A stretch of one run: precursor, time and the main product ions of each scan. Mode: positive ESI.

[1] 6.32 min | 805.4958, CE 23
- VS (above 70% of base peak): 805.4950
- W (below 10%): 184.0735 / 228.9704 / 228.9568 / 185.0770 / 167.0639 / 105.9628 / 268.8518 / 696.9536 / 87.1076 / 283.2375

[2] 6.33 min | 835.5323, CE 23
- VS (above 70% of base peak): 184.0734
- S (30-70%): 302.1366 / 575.5034 / 355.0731 / 104.1072 / 835.5320 / 286.1423
- M (10-30%): 358.0672 / 748.4930 / 241.0905 / 250.2159 / 158.0656 / 101.0968 / 694.7721 / 95.8751

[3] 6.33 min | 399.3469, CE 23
- VS (above 70% of base peak): 381.3551
- S (30-70%): 228.9648 / 97.9550 / 117.1103 / 238.9382 / 127.9369 / 371.9646

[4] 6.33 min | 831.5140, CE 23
- VS (above 70% of base peak): 505.2318
- S (30-70%): 831.5060 / 447.2474 / 355.0705
- M (10-30%): 407.2547 / 283.0197
- W (below 10%): 184.0736 / 239.0950 / 327.2892 / 221.0842 / 429.0888 / 202.0891 / 299.0621 / 281.0507 / 385.2750 / 415.0365

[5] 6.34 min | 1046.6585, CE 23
- VS (above 70% of base peak): 1046.6576
- W (below 10%): 884.6010

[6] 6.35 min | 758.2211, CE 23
- VS (above 70% of base peak): 299.0616 / 503.1063
- S (30-70%): 429.0886 / 355.0696 / 281.0507 / 359.0286 / 415.0374 / 184.0731
- M (10-30%): 221.0851 / 239.0953 / 149.0452 / 167.0555 / 225.0426 / 341.0184
- W (below 10%): 202.0893 / 507.2898 / 228.9617 / 475.0057 / 369.1230 / 295.1046 / 563.0719 / 758.2219

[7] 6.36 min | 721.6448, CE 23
- VS (above 70% of base peak): 721.6439
- W (below 10%): 184.0735 / 380.3157 / 228.9645 / 375.0297 / 609.0381 / 235.2191 / 313.7010 / 432.1723 / 300.1784 / 207.9234

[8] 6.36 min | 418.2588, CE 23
- VS (above 70% of base peak): 51.0525 / 203.1880 / 186.0852 / 100.0517 / 176.9264 / 261.9193

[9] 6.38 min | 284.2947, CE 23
- VS (above 70% of base peak): 284.2946

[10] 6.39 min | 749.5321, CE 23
- VS (above 70% of base peak): 184.0732
- M (10-30%): 202.0892 / 185.0773
- W (below 10%): 80.9481 / 234.1782

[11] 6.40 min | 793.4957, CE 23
- VS (above 70% of base peak): 793.4952
- M (10-30%): 184.0733
- W (below 10%): 127.9717 / 624.3604 / 125.9415 / 432.2805 / 209.9758

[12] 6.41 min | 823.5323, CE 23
- VS (above 70% of base peak): 184.0737
- S (30-70%): 202.0893 / 485.2462 / 823.5249 / 228.9615 / 627.9028 / 563.5054
- M (10-30%): 791.7643 / 484.2505 / 541.2736 / 532.8751 / 228.9740 / 500.0974

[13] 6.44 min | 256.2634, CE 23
- VS (above 70% of base peak): 256.2631

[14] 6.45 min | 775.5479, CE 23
- VS (above 70% of base peak): 184.0733
- M (10-30%): 339.2895 / 228.9715
- W (below 10%): 228.9573 / 185.0771 / 472.4511 / 463.2216 / 537.0222 / 164.9408 / 739.9366 / 84.8702 / 149.1325 / 449.3682 / 534.0497

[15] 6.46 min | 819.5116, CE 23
- VS (above 70% of base peak): 819.5103
- W (below 10%): 184.0728 / 481.2300

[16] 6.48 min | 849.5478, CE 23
- VS (above 70% of base peak): 589.5192
- S (30-70%): 781.4942 / 184.0735
- M (10-30%): 104.1072 / 723.5375 / 286.1414 / 202.0893 / 228.9710 / 664.4648 / 849.5565 / 302.1373 / 329.7124 / 248.2949 / 137.9642

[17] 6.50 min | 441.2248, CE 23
- VS (above 70% of base peak): 441.2243
- W (below 10%): 76.9276 / 55.0719

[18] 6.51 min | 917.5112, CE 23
- VS (above 70% of base peak): 917.5106
- M (10-30%): 286.9901
- W (below 10%): 202.0777

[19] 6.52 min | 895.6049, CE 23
- VS (above 70% of base peak): 283.0183
- S (30-70%): 635.4990
- M (10-30%): 613.5172

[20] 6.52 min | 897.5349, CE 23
- VS (above 70% of base peak): 897.5348 / 283.0185
- S (30-70%): 637.5080
- M (10-30%): 284.0220 / 636.5035 / 615.5237 / 285.0226
- W (below 10%): 635.4998 / 202.0778 / 614.5215 / 309.0147

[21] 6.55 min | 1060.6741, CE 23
- VS (above 70% of base peak): 1060.6744
- W (below 10%): 898.6214

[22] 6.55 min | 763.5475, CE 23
- VS (above 70% of base peak): 184.0734
- M (10-30%): 202.0892 / 327.2886 / 185.0772 / 578.5237
- W (below 10%): 129.8788 / 234.0407 / 339.2905 / 312.9165

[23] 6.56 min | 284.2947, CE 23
- VS (above 70% of base peak): 284.2944

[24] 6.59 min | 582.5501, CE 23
- VS (above 70% of base peak): 582.5496
- W (below 10%): 251.2369 / 95.0855 / 253.2524 / 109.1012 / 81.0701 / 97.1012 / 83.0856 / 228.9709 / 121.1012 / 85.1014 / 233.2269 / 135.1167 / 123.1169

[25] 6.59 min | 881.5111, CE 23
- VS (above 70% of base peak): 881.5107
- M (10-30%): 286.9901

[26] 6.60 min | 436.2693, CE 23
- VS (above 70% of base peak): 228.9646
- S (30-70%): 123.0995 / 194.1866 / 268.9466 / 400.1055 / 208.9928 / 162.9672 / 60.9328 / 148.0031 / 221.9713

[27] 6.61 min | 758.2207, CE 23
- VS (above 70% of base peak): 299.0615
- S (30-70%): 429.0877 / 503.1071 / 355.0697 / 415.0362 / 184.0732 / 281.0511 / 359.0274
- M (10-30%): 221.0844 / 239.0949 / 149.0451 / 341.0183
- W (below 10%): 299.0816 / 295.1024 / 225.0434 / 228.9601 / 228.9718 / 395.7671 / 489.0555 / 167.0557 / 164.0083 / 492.1821

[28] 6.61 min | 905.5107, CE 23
- VS (above 70% of base peak): 905.5104
- M (10-30%): 286.9901
- W (below 10%): 355.0718 / 184.0738 / 284.1247 / 807.5137 / 888.8930 / 228.9653 / 845.5369 / 244.7282 / 394.1044 / 106.9971 / 277.6908 / 277.1605

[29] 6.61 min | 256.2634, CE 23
- VS (above 70% of base peak): 256.2631

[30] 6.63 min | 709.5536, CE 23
- VS (above 70% of base peak): 184.0732
- M (10-30%): 709.5530

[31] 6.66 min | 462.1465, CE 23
- VS (above 70% of base peak): 201.1656 / 228.9598 / 96.4566 / 92.5762 / 247.1107

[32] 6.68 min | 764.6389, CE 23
- VS (above 70% of base peak): 764.6383
- W (below 10%): 500.3944 / 184.0733 / 482.3836 / 705.4464

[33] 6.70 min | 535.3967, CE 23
- VS (above 70% of base peak): 535.3962
- W (below 10%): 369.3000

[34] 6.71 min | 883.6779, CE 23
- VS (above 70% of base peak): 302.1361 / 883.6777
- S (30-70%): 104.1069 / 184.0733 / 765.6149
- W (below 10%): 283.0190

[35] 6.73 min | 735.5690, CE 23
- VS (above 70% of base peak): 184.0731
- M (10-30%): 735.5666

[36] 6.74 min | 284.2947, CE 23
- VS (above 70% of base peak): 284.2945

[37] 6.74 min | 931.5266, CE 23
- VS (above 70% of base peak): 931.5265
- M (10-30%): 286.9901

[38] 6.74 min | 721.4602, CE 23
- VS (above 70% of base peak): 184.0731
- M (10-30%): 369.3511
- W (below 10%): 353.1161 / 309.1263 / 160.0429

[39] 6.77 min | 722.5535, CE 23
- VS (above 70% of base peak): 722.5521
- W (below 10%): 184.0732 / 185.0770

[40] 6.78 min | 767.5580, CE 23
- VS (above 70% of base peak): 582.5500
- M (10-30%): 767.5656 / 184.0733

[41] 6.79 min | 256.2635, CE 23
- VS (above 70% of base peak): 256.2632

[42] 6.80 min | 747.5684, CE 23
- VS (above 70% of base peak): 184.0732
- M (10-30%): 747.5673

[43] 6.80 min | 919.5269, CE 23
- VS (above 70% of base peak): 919.5264
- M (10-30%): 286.9901
- W (below 10%): 725.5569 / 666.4839

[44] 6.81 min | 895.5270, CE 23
- VS (above 70% of base peak): 895.5269
- M (10-30%): 286.9901
- W (below 10%): 725.5573 / 666.4824 / 283.0187 / 228.9667

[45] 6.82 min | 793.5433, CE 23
- VS (above 70% of base peak): 725.5554
- S (30-70%): 666.4822 / 184.0732
- W (below 10%): 793.5449 / 542.4902

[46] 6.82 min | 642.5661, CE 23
- VS (above 70% of base peak): 191.1065 / 228.9709 / 184.0731 / 83.0856 / 91.0543 / 228.9582 / 109.1015
- S (30-70%): 513.6984 / 325.7124 / 195.1220 / 332.3924

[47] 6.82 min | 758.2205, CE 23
- VS (above 70% of base peak): 184.0733
- S (30-70%): 299.0617
- M (10-30%): 429.0884 / 698.4767 / 415.0366 / 574.4839 / 503.1077 / 281.0506 / 185.0768 / 355.0702 / 359.0289 / 699.4818
- W (below 10%): 239.0952 / 221.0848 / 149.0452 / 86.0965 / 146.9821

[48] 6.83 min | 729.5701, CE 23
- VS (above 70% of base peak): 711.5599 / 184.0733
- W (below 10%): 729.5687

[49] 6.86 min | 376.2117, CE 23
- VS (above 70% of base peak): 228.9706
- S (30-70%): 228.9584 / 100.8872 / 56.9535 / 233.1344 / 159.1117 / 204.1441

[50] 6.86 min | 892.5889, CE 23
- VS (above 70% of base peak): 302.1362 / 104.1070 / 184.0735
- S (30-70%): 774.6006
- M (10-30%): 284.1260 / 725.5549 / 834.5056 / 746.5081 / 228.9650
- W (below 10%): 567.3839 / 666.4777 / 254.1157 / 560.4787 / 238.7718 / 374.3527 / 682.2891 / 517.6248 / 191.1270 / 292.3414 / 103.1047 / 179.0850 / 158.9997

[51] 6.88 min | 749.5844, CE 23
- VS (above 70% of base peak): 184.0733
- M (10-30%): 749.5836

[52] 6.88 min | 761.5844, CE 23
- VS (above 70% of base peak): 184.0732
- M (10-30%): 761.5845 / 577.5184

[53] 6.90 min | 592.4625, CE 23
- VS (above 70% of base peak): 592.4628
- W (below 10%): 95.0855 / 97.1011 / 265.2525 / 81.0698 / 253.2522 / 83.0856 / 109.1011 / 266.2558 / 254.2557 / 121.1014 / 111.1169 / 85.1012

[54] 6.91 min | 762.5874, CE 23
- VS (above 70% of base peak): 184.0733 / 577.5186
- M (10-30%): 762.5840 / 185.0770
- W (below 10%): 578.5222

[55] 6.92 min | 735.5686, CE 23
- VS (above 70% of base peak): 184.0732
- M (10-30%): 735.5679

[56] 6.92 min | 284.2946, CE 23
- VS (above 70% of base peak): 284.2945

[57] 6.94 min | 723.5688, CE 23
- VS (above 70% of base peak): 184.0732
- M (10-30%): 723.5683

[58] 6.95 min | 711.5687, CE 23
- VS (above 70% of base peak): 184.0732
- M (10-30%): 711.5659

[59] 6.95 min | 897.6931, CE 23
- VS (above 70% of base peak): 897.6943 / 302.1363
- S (30-70%): 104.1070 / 184.0733 / 779.6299
- M (10-30%): 283.0184
- W (below 10%): 829.4859 / 637.5161 / 284.1252 / 202.0893

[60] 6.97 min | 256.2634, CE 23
- VS (above 70% of base peak): 256.2632

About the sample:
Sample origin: Homo sapiens
Acquired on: Thermo Orbitrap Exploris 240
Time: 72 hours post infection
Material: cultured fibroblast cells
Treatment: HCMV infection (TB40/E-GFP)
Strain: HFF-hTERT fibroblasts
Data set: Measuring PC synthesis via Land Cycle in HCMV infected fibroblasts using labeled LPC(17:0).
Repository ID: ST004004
